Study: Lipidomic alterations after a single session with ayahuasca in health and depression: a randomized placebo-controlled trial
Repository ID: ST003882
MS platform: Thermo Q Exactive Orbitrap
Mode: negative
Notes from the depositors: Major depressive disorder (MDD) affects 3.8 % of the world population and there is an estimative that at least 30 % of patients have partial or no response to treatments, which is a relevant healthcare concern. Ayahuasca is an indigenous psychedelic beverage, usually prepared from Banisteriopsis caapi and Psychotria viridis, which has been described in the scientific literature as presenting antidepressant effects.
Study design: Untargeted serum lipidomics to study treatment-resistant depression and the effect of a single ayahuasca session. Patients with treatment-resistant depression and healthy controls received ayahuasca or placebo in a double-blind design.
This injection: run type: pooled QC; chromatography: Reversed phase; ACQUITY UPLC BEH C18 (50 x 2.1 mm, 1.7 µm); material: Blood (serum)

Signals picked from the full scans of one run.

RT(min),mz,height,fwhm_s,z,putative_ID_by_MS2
3.44,237.992,5.4e5,21,-,
3.44,217.012,4.7e5,25,-,
3.44,217.014,4.7e5,63,-,
3.46,359.015,2.2e6,18,-,
3.46,286.912,2.1e6,206,-,
3.46,300.009,5.5e5,51,-,
3.54,208.935,1.9e6,360,-,
3.57,313.931,2.6e6,187,-,
3.64,355.978,4.6e5,180,-,
3.66,288.909,8.6e5,205,-,
3.69,235.954,1.2e6,205,-,
3.80,361.260,6.5e5,7,1,C19H37O6-
3.81,391.908,9.9e5,166,-,
3.95,255.233,2.3e7,7,1,
3.95,351.221,8.1e5,7,1,
3.95,337.236,7.6e5,7,1,
4.40,281.249,2.5e7,7,1,
4.40,377.237,9.2e5,7,1,
4.40,363.252,9.0e5,7,1,
4.70,142.020,1.6e6,99,-,
4.91,269.249,9.2e5,8,1,
5.18,375.185,5.1e5,6,1,
5.21,389.291,3.5e6,6,1,
5.21,695.312,7.5e5,7,1,
5.26,127.001,1.2e6,49,-,
5.31,169.929,1.1e6,266,-,
5.42,124.991,1.2e6,25,-,
5.42,112.986,1.1e6,122,-,
5.43,389.291,8.4e7,6,1,
5.43,365.246,8.3e6,5,1,
5.43,441.263,6.5e6,6,1,
5.43,375.275,1.9e6,5,1,
5.43,138.020,9.4e5,277,-,
5.43,519.279,8.6e5,7,1,
5.43,353.014,7.9e5,5,1,
5.43,380.033,5.5e5,6,1,
5.43,540.321,4.5e5,7,1,
5.61,578.346,1.2e6,9,1,
5.62,167.932,3.1e6,154,-,
5.72,169.929,1.0e6,150,-,
5.82,379.252,8.9e5,7,1,
5.83,283.264,2.3e7,7,1,
5.83,365.267,7.6e5,7,1,
6.17,221.067,4.9e5,3,-,
6.37,554.346,6.3e5,11,1,
6.69,143.108,1.4e6,298,-,C8H15O2-
7.04,554.346,4.9e6,12,1,
7.10,417.322,2.1e6,7,1,C23H45O6-
7.26,580.362,7.7e5,11,1,
7.46,417.322,5.0e7,7,1,
7.46,393.278,4.7e6,7,1,
7.46,403.306,1.4e6,7,1,
8.01,124.991,1.2e6,50,-,
8.05,546.259,2.1e6,51,1,
8.05,761.582,1.1e6,30,-,
8.10,311.296,5.2e5,14,-,
8.15,469.284,1.0e7,84,-,
8.15,491.244,7.2e5,79,-,
8.15,762.585,5.2e5,33,-,
8.16,519.240,1.3e6,84,1,
8.17,112.986,1.6e6,23,-,
8.23,470.280,2.2e6,82,1,
8.23,521.237,5.8e5,52,1,
8.27,489.247,1.7e6,81,-,
8.27,279.233,6.5e5,46,-,
8.32,468.282,3.6e7,86,-,
8.36,124.991,1.6e6,25,-,
8.43,465.576,4.5e5,19,-,
8.44,443.247,2.2e6,6,1,
8.44,479.225,5.6e5,6,-,
8.47,437.277,5.0e5,52,-,
8.55,365.266,6.7e5,54,-,
8.57,389.309,9.7e6,58,-,
8.59,459.328,6.0e5,25,-,
8.60,547.313,8.0e5,65,-,
8.62,490.251,5.9e5,48,-,
8.64,483.264,8.8e5,61,-,
8.65,683.594,9.1e5,51,-,
8.66,445.353,1.5e6,5,1,C25H49O6-
8.66,469.311,6.0e5,51,-,
8.66,686.569,5.2e5,10,-,
8.68,775.613,6.6e5,7,1,
8.70,543.285,2.8e6,61,-,
8.70,390.313,2.4e6,59,-,
8.70,465.273,1.7e6,69,-,
8.70,690.561,8.3e5,31,-,
8.70,684.597,4.9e5,45,-,
8.71,405.286,7.4e6,68,-,
8.71,407.283,5.0e5,14,-,
8.72,465.576,5.2e5,7,1,
8.73,396.348,6.9e5,4,1,
8.73,465.040,4.8e5,23,1,
8.76,465.308,2.9e8,69,1,
8.76,441.263,3.0e7,70,1,
8.76,591.280,5.4e6,61,1,
8.76,493.339,5.3e6,104,1,
8.76,519.279,4.0e6,68,-,
8.76,689.558,1.7e6,38,-,
8.76,544.287,1.1e6,61,1,
8.76,661.526,1.1e6,28,1,
8.76,853.589,1.0e6,8,1,
8.76,603.251,9.7e5,28,1,
8.76,620.298,8.9e5,86,1,
8.76,543.230,8.8e5,10,-,
8.76,539.325,7.9e5,49,-,
8.76,466.275,6.4e5,68,-,
8.76,375.294,4.6e5,44,-,
8.76,445.258,4.5e5,61,-,
8.77,885.551,2.5e6,6,1,
8.77,112.986,2.3e6,65,-,
8.78,595.276,4.6e5,14,-,
8.80,517.267,5.6e5,4,1,
8.83,861.550,6.7e5,6,1,
8.88,465.335,9.6e5,58,-,
8.89,465.263,5.3e5,16,-,
8.94,479.322,1.1e6,88,-,
8.97,594.279,9.2e5,63,-,
8.98,520.282,1.1e6,78,-,
8.98,465.040,5.4e5,22,-,
9.00,466.282,4.5e5,60,-,
9.01,509.359,5.2e5,29,-,
9.02,564.344,1.1e6,5,1,
9.02,507.478,5.8e5,20,-,
9.03,468.308,4.4e6,69,-,
9.05,451.292,1.6e7,67,1,
9.05,615.324,1.0e7,98,1,
9.05,555.303,2.5e6,90,-,
9.05,406.289,2.0e6,68,-,
9.05,601.309,8.9e5,89,1,
9.06,495.337,4.4e5,30,-,
9.12,585.331,5.9e5,55,-,
9.13,556.304,1.0e6,88,-,
9.14,137.027,5.3e5,7,-,
9.19,864.576,1.7e6,23,-,PC 38:6; C46H80NO8P [M+CH3COO]-
9.20,339.327,4.4e5,20,-,
9.24,865.580,8.7e5,22,-,
9.24,618.325,7.3e5,87,-,
9.24,557.301,5.2e5,54,-,
9.24,137.027,4.6e5,17,-,
9.37,619.300,1.7e6,88,-,
9.44,496.313,8.2e5,113,-,
9.96,582.378,1.7e6,13,-,LPC 18:0; C26H54NO7P [M+CH3COO]-
9.96,842.583,5.1e5,14,1,
9.97,670.574,1.1e6,8,-,
9.99,667.600,2.9e6,15,1,
9.99,643.555,6.9e5,11,1,
10.01,671.578,4.8e5,7,1,
10.03,840.576,3.0e6,14,1,
10.03,583.381,4.7e5,16,-,
10.09,585.330,4.5e5,8,1,
10.11,549.525,5.1e5,29,1,
10.11,137.027,4.6e5,6,-,
10.14,507.354,1.8e7,21,1,C26H51O9-
10.14,618.299,4.3e6,95,-,
10.14,510.329,2.0e6,27,-,
10.14,317.037,1.8e6,59,1,
10.14,669.296,1.7e6,6,1,
10.14,801.264,9.1e5,5,1,
10.14,765.287,6.5e5,26,-,
10.14,639.265,6.1e5,6,1,
10.14,447.334,4.8e5,13,1,
10.15,483.310,1.5e6,27,1,
10.15,380.033,4.7e5,43,-,
10.17,137.027,5.1e5,4,-,
10.18,511.331,6.1e5,34,-,
10.19,377.058,8.6e5,73,1,
10.19,353.014,7.7e5,80,-,
10.23,485.307,5.8e5,25,-,
10.24,137.027,5.9e5,4,-,
10.27,367.358,7.5e5,12,-,
10.33,370.869,5.9e5,29,-,
10.36,173.957,9.2e5,44,-,
10.36,187.010,6.0e5,54,-,
10.38,997.830,8.3e5,6,1,
10.38,292.946,7.0e5,34,-,
10.39,254.949,1.7e6,51,-,
10.39,232.979,8.3e5,48,-,
10.39,434.861,7.7e5,34,-,
10.39,390.914,5.5e5,43,-,
10.41,292.892,2.2e6,41,-,
10.41,336.910,6.4e5,52,-,
10.41,968.824,4.4e5,6,1,
10.42,314.928,2.1e6,48,-,
10.42,965.851,1.2e6,6,1,
10.42,941.806,8.3e5,6,1,
10.42,615.270,6.7e5,26,1,
10.42,675.292,6.3e5,41,-,
10.43,286.912,1.2e6,43,-,
10.44,172.958,8.0e6,50,-,
10.45,232.925,5.8e6,45,-,
10.45,154.947,4.2e6,53,-,
10.45,127.001,2.8e6,49,-,
10.45,352.929,2.3e6,51,1,
10.45,208.935,2.0e6,47,-,
10.45,591.573,9.0e5,12,1,
10.45,210.932,9.0e5,37,-,
10.45,490.873,6.3e5,12,-,
10.45,869.611,6.0e5,17,-,
10.45,544.287,4.8e5,37,-,
10.45,483.264,4.7e5,29,-,
